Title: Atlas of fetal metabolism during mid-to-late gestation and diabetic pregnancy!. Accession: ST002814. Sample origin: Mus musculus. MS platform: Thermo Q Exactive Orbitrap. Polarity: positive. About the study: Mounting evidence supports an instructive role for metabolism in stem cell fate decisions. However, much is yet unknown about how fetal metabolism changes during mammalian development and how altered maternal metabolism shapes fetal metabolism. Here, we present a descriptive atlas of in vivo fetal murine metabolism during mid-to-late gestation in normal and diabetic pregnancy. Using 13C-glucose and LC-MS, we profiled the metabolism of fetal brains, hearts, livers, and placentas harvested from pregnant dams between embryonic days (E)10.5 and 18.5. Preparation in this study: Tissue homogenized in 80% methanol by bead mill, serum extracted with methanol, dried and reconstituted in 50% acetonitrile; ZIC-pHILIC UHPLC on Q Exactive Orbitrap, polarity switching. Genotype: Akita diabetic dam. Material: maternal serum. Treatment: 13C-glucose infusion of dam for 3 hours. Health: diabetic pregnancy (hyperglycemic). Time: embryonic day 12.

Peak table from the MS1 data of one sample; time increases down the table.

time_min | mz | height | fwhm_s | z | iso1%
16.78 | 810.7747 | 9.3e4 | 13 | - | -
16.78 | 714.7657 | 9.0e4 | 13 | - | -
16.78 | 656.8050 | 8.2e4 | 16 | - | -
16.78 | 184.8914 | 8.2e4 | 13 | - | -
16.78 | 645.8135 | 5.6e4 | 16 | - | -
16.78 | 358.8529 | 5.4e4 | 16 | - | -
16.78 | 687.8040 | 5.2e4 | 16 | - | -
16.78 | 270.8992 | 4.9e4 | 13 | - | -
16.84 | 642.8111 | 4.0e5 | 13 | - | -
16.84 | 664.7930 | 4.0e5 | 13 | - | -
16.84 | 518.8107 | 3.9e5 | 13 | - | -
16.84 | 680.7669 | 3.4e5 | 13 | - | -
16.84 | 412.8214 | 3.1e5 | 13 | - | -
16.84 | 726.7930 | 2.9e5 | 16 | - | -
16.84 | 456.8108 | 2.6e5 | 13 | - | -
16.84 | 478.7924 | 2.5e5 | 13 | - | -
16.84 | 224.9117 | 2.3e5 | 25 | - | -
16.84 | 602.7927 | 2.2e5 | 16 | - | -
16.84 | 352.8441 | 2.2e5 | 16 | - | -
16.84 | 560.8276 | 2.1e5 | 16 | - | -
16.84 | 764.7490 | 1.9e5 | 13 | - | -
16.84 | 414.8445 | 1.8e5 | 16 | - | -
16.84 | 230.9072 | 1.8e5 | 16 | - | -
16.84 | 562.7761 | 7.3e4 | 13 | - | -
16.89 | 450.8027 | 3.8e5 | 16 | - | -
16.89 | 658.7848 | 3.4e5 | 13 | - | -
16.89 | 696.7408 | 3.2e5 | 13 | - | -
16.89 | 534.7847 | 3.1e5 | 13 | - | -
16.89 | 144.9467 | 3.1e5 | 19 | - | -
16.89 | 144.9727 | 3.0e5 | 16 | - | -
16.89 | 308.8549 | 2.9e5 | 16 | - | -
16.89 | 576.8015 | 2.7e5 | 16 | - | -
16.89 | 472.7846 | 2.3e5 | 13 | - | -
16.89 | 780.7228 | 2.3e5 | 13 | - | -
16.89 | 428.7954 | 2.2e5 | 13 | - | -
16.89 | 144.9096 | 2.2e5 | 19 | - | -
16.89 | 742.7667 | 2.0e5 | 13 | - | -
16.89 | 758.7406 | 1.9e5 | 13 | - | -
16.89 | 144.9219 | 1.9e5 | 29 | - | -
16.89 | 160.8929 | 1.8e5 | 19 | - | -
16.89 | 144.9341 | 1.6e5 | 16 | - | -
16.89 | 618.7663 | 1.6e5 | 13 | - | -
16.89 | 598.7835 | 1.4e5 | 13 | - | -
16.89 | 510.7406 | 1.4e5 | 13 | - | -
16.89 | 514.8009 | 1.1e5 | 13 | - | -
16.89 | 392.8623 | 1.0e5 | 16 | - | -
16.89 | 144.9189 | 9.4e4 | 16 | - | -
16.89 | 662.7333 | 8.9e4 | 13 | - | -
16.89 | 184.9853 | 8.5e4 | 13 | - | -
16.89 | 144.9390 | 8.3e4 | 13 | - | -
16.89 | 660.7831 | 7.3e4 | 13 | - | -
16.89 | 160.8877 | 6.9e4 | 16 | - | -
16.89 | 286.8730 | 6.7e4 | 13 | - | -
16.89 | 536.7826 | 6.6e4 | 13 | - | -
16.89 | 160.8733 | 5.8e4 | 22 | - | -
16.89 | 78.9638 | 5.3e4 | 22 | - | -
16.89 | 204.8896 | 4.1e4 | 22 | - | -
16.94 | 80.9542 | 3.3e5 | 26 | - | -
16.94 | 712.7146 | 3.2e5 | 13 | - | -
16.94 | 674.7588 | 2.9e5 | 13 | - | -
16.94 | 160.9234 | 2.9e5 | 26 | - | -
16.94 | 466.7767 | 2.9e5 | 16 | - | -
16.94 | 324.8289 | 2.7e5 | 16 | - | -
16.94 | 404.7763 | 2.7e5 | 19 | - | -
16.94 | 368.8185 | 2.6e5 | 16 | - | -
16.94 | 160.9542 | 2.1e5 | 16 | - | -
16.94 | 550.7584 | 2.1e5 | 13 | - | -
16.94 | 796.6963 | 2.0e5 | 13 | - | -
16.94 | 774.7150 | 1.8e5 | 13 | - | -
16.94 | 614.7577 | 1.7e5 | 13 | - | -
16.94 | 488.7585 | 1.7e5 | 13 | - | -
16.94 | 812.6707 | 1.7e5 | 13 | - | -
16.94 | 160.8803 | 1.6e5 | 26 | - | -
16.94 | 634.7406 | 1.5e5 | 13 | - | -
16.94 | 650.7142 | 1.5e5 | 13 | - | -
16.94 | 492.8188 | 1.4e5 | 13 | - | -
16.94 | 530.7750 | 1.3e5 | 16 | - | -
16.94 | 734.6968 | 1.3e5 | 13 | - | -
16.94 | 714.7136 | 1.3e5 | 13 | - | -
16.94 | 444.7691 | 1.3e5 | 16 | - | -
16.94 | 750.6705 | 1.1e5 | 13 | - | -
16.94 | 124.9435 | 1.0e5 | 19 | - | -
16.94 | 676.7576 | 1.0e5 | 13 | - | -
16.94 | 526.7145 | 7.6e4 | 16 | - | -
16.94 | 578.7519 | 7.1e4 | 16 | - | -
16.94 | 160.9151 | 6.8e4 | 22 | - | -
16.94 | 552.7571 | 6.5e4 | 13 | - | -
16.99 | 728.6888 | 3.3e5 | 16 | - | -
16.99 | 690.7325 | 3.2e5 | 13 | - | -
16.99 | 384.7922 | 2.9e5 | 19 | - | -
16.99 | 508.7933 | 2.4e5 | 16 | - | -
16.99 | 222.9011 | 2.2e5 | 22 | - | -
16.99 | 828.6444 | 2.0e5 | 16 | - | -
16.99 | 340.8027 | 1.9e5 | 22 | - | -
16.99 | 164.8972 | 1.9e5 | 19 | - | -
16.99 | 566.7325 | 1.8e5 | 16 | - | -
16.99 | 420.7503 | 1.7e5 | 23 | - | -
16.99 | 408.8368 | 1.7e5 | 16 | - | -
16.99 | 300.8491 | 1.7e5 | 19 | - | -
16.99 | 790.6886 | 1.6e5 | 16 | - | -
16.99 | 730.6872 | 1.2e5 | 16 | - | -
16.99 | 504.7326 | 1.1e5 | 16 | - | -
16.99 | 692.7313 | 1.1e5 | 13 | - | -
16.99 | 766.6440 | 1.0e5 | 13 | - | -
16.99 | 112.9798 | 9.9e4 | 29 | - | -
16.99 | 666.6883 | 9.7e4 | 16 | - | -
16.99 | 912.6269 | 9.6e4 | 13 | - | -
16.99 | 406.7743 | 9.1e4 | 16 | - | -
16.99 | 610.7503 | 8.9e4 | 13 | - | -
16.99 | 94.9192 | 8.8e4 | 13 | - | -
16.99 | 460.7432 | 8.4e4 | 16 | - | -
16.99 | 814.6686 | 8.2e4 | 13 | - | -
16.99 | 830.6428 | 8.1e4 | 13 | - | -
16.99 | 468.7749 | 7.7e4 | 13 | - | -
16.99 | 364.8085 | 7.4e4 | 13 | - | -
16.99 | 484.7488 | 7.2e4 | 13 | - | -
16.99 | 286.8347 | 6.8e4 | 19 | - | -
16.99 | 768.6418 | 6.2e4 | 13 | - | -
16.99 | 200.8175 | 6.0e4 | 16 | - | -
16.99 | 568.7305 | 5.8e4 | 16 | - | -
16.99 | 78.9375 | 5.5e4 | 22 | - | -
16.99 | 676.7049 | 5.2e4 | 13 | - | -
16.99 | 78.9487 | 4.7e4 | 16 | - | -
17.05 | 706.7062 | 3.0e5 | 19 | - | -
17.05 | 744.6625 | 2.6e5 | 16 | - | -
17.05 | 424.8106 | 2.5e5 | 19 | - | -
17.05 | 482.7508 | 2.0e5 | 19 | - | -
17.05 | 646.7048 | 1.9e5 | 19 | - | -
17.05 | 562.7228 | 1.9e5 | 13 | - | -
17.05 | 176.8469 | 1.7e5 | 26 | - | -
17.05 | 806.6625 | 1.4e5 | 16 | - | -
17.05 | 708.7049 | 1.4e5 | 13 | - | -
17.05 | 582.7063 | 1.3e5 | 19 | - | -
17.05 | 746.6609 | 1.3e5 | 16 | - | -
17.05 | 844.6190 | 1.1e5 | 16 | - | -
17.05 | 808.6612 | 1.1e5 | 13 | - | -
17.05 | 928.5999 | 1.0e5 | 13 | - | -
17.05 | 302.8085 | 1.0e5 | 19 | - | -
17.05 | 782.6176 | 9.7e4 | 13 | - | -
17.05 | 160.9065 | 9.7e4 | 26 | - | -
17.05 | 626.7243 | 9.5e4 | 16 | - | -
17.05 | 682.6625 | 8.1e4 | 16 | - | -
17.05 | 160.8916 | 8.0e4 | 22 | - | -
17.05 | 846.6169 | 8.0e4 | 13 | - | -
17.05 | 520.7065 | 7.8e4 | 16 | - | -
17.05 | 264.8530 | 7.2e4 | 19 | - | -
17.05 | 944.5742 | 6.5e4 | 13 | - | -
17.05 | 94.9266 | 6.2e4 | 27 | - | -
17.05 | 684.6606 | 6.1e4 | 16 | - | -
17.05 | 726.6801 | 5.8e4 | 17 | - | -
17.05 | 784.6153 | 5.6e4 | 13 | - | -
17.05 | 946.5712 | 5.5e4 | 13 | - | -
17.05 | 584.7049 | 5.4e4 | 16 | - | -
17.05 | 176.8589 | 5.3e4 | 16 | - | -
17.05 | 930.5981 | 5.2e4 | 13 | - | -
17.05 | 594.7250 | 5.0e4 | 19 | - | -
17.05 | 526.7667 | 4.9e4 | 13 | - | -
17.05 | 160.9292 | 4.9e4 | 19 | - | -
17.05 | 906.6181 | 4.9e4 | 13 | - | -
17.05 | 634.7147 | 4.2e4 | 13 | - | -
17.05 | 178.8465 | 4.1e4 | 27 | - | -
17.05 | 176.8875 | 3.9e4 | 33 | - | -
17.05 | 564.7237 | 3.8e4 | 13 | - | -
17.10 | 660.6804 | 3.8e5 | 20 | 1 | 12
17.10 | 560.7246 | 3.7e5 | 20 | - | -
17.10 | 722.6803 | 2.6e5 | 20 | - | -
17.10 | 400.7663 | 2.2e5 | 20 | - | -
17.10 | 176.8119 | 2.2e5 | 20 | - | -
17.10 | 176.8660 | 1.9e5 | 16 | - | -
17.10 | 760.6365 | 1.8e5 | 17 | - | -
17.10 | 356.7765 | 1.5e5 | 20 | - | -
17.10 | 822.6368 | 1.3e5 | 17 | - | -
17.10 | 724.6787 | 1.2e5 | 20 | - | -
17.10 | 176.8636 | 1.2e5 | 13 | - | -
17.10 | 498.7247 | 1.1e5 | 20 | - | -
17.10 | 436.7239 | 1.0e5 | 17 | - | -
17.10 | 762.6349 | 1.0e5 | 17 | - | -
17.10 | 860.5930 | 9.7e4 | 13 | - | -
17.10 | 824.6348 | 9.3e4 | 17 | - | -
17.10 | 598.6801 | 8.5e4 | 17 | - | -
17.10 | 664.6781 | 6.6e4 | 13 | - | -
17.10 | 176.9073 | 6.4e4 | 20 | - | -
17.10 | 862.5910 | 6.4e4 | 13 | - | -
17.10 | 798.5924 | 6.3e4 | 13 | - | -
17.10 | 98.9260 | 6.3e4 | 26 | - | -
17.10 | 277.0939 | 5.9e4 | 51 | - | -
17.10 | 500.7222 | 5.9e4 | 17 | - | -
17.10 | 600.6784 | 5.7e4 | 17 | - | -
17.10 | 183.9188 | 4.9e4 | 17 | - | -
17.10 | 178.8090 | 4.9e4 | 17 | - | -
17.10 | 81.9882 | 4.8e4 | 20 | - | -
17.10 | 698.6352 | 4.7e4 | 17 | - | -
17.10 | 180.8767 | 4.6e4 | 20 | - | -
17.10 | 800.5889 | 4.3e4 | 13 | - | -
17.10 | 922.5919 | 4.1e4 | 13 | - | -
17.10 | 536.6803 | 3.8e4 | 13 | - | -
17.10 | 680.6519 | 3.4e4 | 20 | - | -
17.10 | 962.5453 | 2.9e4 | 13 | - | -
17.16 | 414.7425 | 3.7e5 | 20 | - | -
17.16 | 576.6984 | 2.3e5 | 23 | - | -
